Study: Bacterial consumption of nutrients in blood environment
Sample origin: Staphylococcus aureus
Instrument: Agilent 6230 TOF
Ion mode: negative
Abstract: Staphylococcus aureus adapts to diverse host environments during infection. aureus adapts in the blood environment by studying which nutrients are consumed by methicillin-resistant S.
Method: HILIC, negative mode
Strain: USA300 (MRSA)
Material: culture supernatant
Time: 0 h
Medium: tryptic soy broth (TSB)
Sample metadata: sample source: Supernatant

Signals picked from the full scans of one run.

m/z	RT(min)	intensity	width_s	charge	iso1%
117.019	1.19	1.5e6	4	1	4
205.034	1.19	1.1e5	4	-	-
73.029	1.19	7.3e4	5	-	-
405.028	1.21	2.4e5	4	1	16
161.045	1.21	1.5e5	4	-	-
359.061	1.21	1.1e5	4	1	18
191.019	1.23	2.1e7	10	1	8
111.008	1.23	1.7e5	9	1	8
389.071	1.23	6.9e4	5	-	-
833.270	1.24	7.5e4	4	1	41
608.158	1.24	6.7e4	6	1	29
347.143	1.24	5.8e4	13	-	-
133.014	1.26	1.7e6	8	1	5
179.055	1.26	9.6e5	6	1	8
416.130	1.26	5.8e5	18	1	19
646.257	1.26	1.5e5	5	1	35
203.017	1.26	1.0e5	5	-	-
115.001	1.26	6.2e4	6	-	-
89.024	1.28	6.1e6	7	1	4
125.000	1.28	4.3e6	6	1	4
134.864	1.28	4.7e5	5	-	-
132.867	1.28	4.2e5	5	-	-
177.039	1.28	1.7e5	9	1	9
136.862	1.28	1.7e5	5	-	-
1108.044	1.28	1.2e5	9	1	30
147.029	1.28	1.1e5	12	1	6
147.062	1.28	9.1e4	6	-	-
135.029	1.29	6.8e5	9	1	5
243.967	1.29	9.7e4	9	1	19
140.995	1.29	6.5e4	9	-	-
289.038	1.29	6.4e4	7	-	-
187.041	1.31	6.5e6	6	1	8
186.044	1.31	1.5e6	7	-	-
119.034	1.33	5.5e5	10	1	5
218.066	1.33	1.3e5	7	-	-
132.921	1.33	1.3e5	7	-	-
105.018	1.34	1.5e5	11	1	4
217.050	1.34	1.0e5	7	-	-
514.108	1.44	6.4e4	11	-	-
275.088	1.48	1.2e5	15	-	-
419.067	1.49	2.2e5	6	1	15
282.074	1.49	1.9e5	7	1	15
254.078	1.49	8.7e4	13	-	-
369.045	1.49	6.4e4	4	-	-
433.085	1.49	6.3e4	6	-	-
646.257	1.51	2.4e5	5	1	32
215.065	1.51	1.3e5	5	-	-
390.176	1.51	1.1e5	3	-	-
248.075	1.51	1.0e5	15	-	-
504.149	1.51	6.5e4	5	-	-
672.238	1.51	6.4e4	3	-	-
443.176	1.53	4.1e5	5	1	25
271.990	1.53	2.3e5	7	1	9
404.146	1.53	2.0e5	3	1	28
376.163	1.53	1.9e5	4	-	-
311.078	1.53	1.6e5	4	-	-
199.968	1.53	1.4e5	7	-	-
541.157	1.53	8.6e4	5	-	-
370.161	1.54	2.9e6	4	1	20
483.245	1.54	1.9e6	4	-	-
355.064	1.54	1.5e6	4	-	-
469.230	1.54	1.4e6	4	1	26
277.095	1.54	9.0e5	5	1	16
241.118	1.54	6.1e5	4	1	13
501.202	1.54	5.0e5	3	-	-
339.095	1.54	4.8e5	4	-	-
582.313	1.54	4.1e5	3	-	-
454.131	1.54	3.7e5	3	1	22
166.964	1.54	3.5e5	7	1	5
114.932	1.54	3.2e5	8	-	-
168.980	1.54	1.9e5	8	-	-
568.296	1.54	1.7e5	3	-	-
167.006	1.54	9.7e4	5	-	-
550.224	1.54	9.0e4	4	-	-
184.975	1.54	7.9e4	7	-	-
113.936	1.54	6.2e4	8	-	-
257.077	1.56	7.5e6	4	1	12
128.034	1.56	6.0e6	5	1	6
112.936	1.56	3.3e6	9	-	-
164.011	1.56	3.0e6	7	-	-
166.008	1.56	9.7e5	8	-	-
388.118	1.56	5.6e5	4	-	-
223.044	1.56	4.0e5	14	-	-
165.018	1.56	1.9e5	6	-	-
242.025	1.56	1.7e5	5	-	-
174.039	1.56	1.6e5	9	-	-
144.029	1.56	9.9e4	5	-	-
273.073	1.56	9.2e4	6	-	-
473.157	1.56	7.5e4	6	-	-
471.170	1.56	6.5e4	7	-	-
476.153	1.56	6.5e4	17	-	-
209.029	1.58	2.7e6	10	1	8
356.146	1.58	2.7e6	5	1	19
455.214	1.58	2.1e6	4	1	25
226.011	1.58	1.6e6	6	-	-
487.186	1.58	1.1e6	4	1	26
227.102	1.58	7.9e5	4	1	13
499.203	1.58	3.4e5	6	1	26
373.022	1.58	3.4e5	4	1	14
295.051	1.58	2.3e5	5	1	14
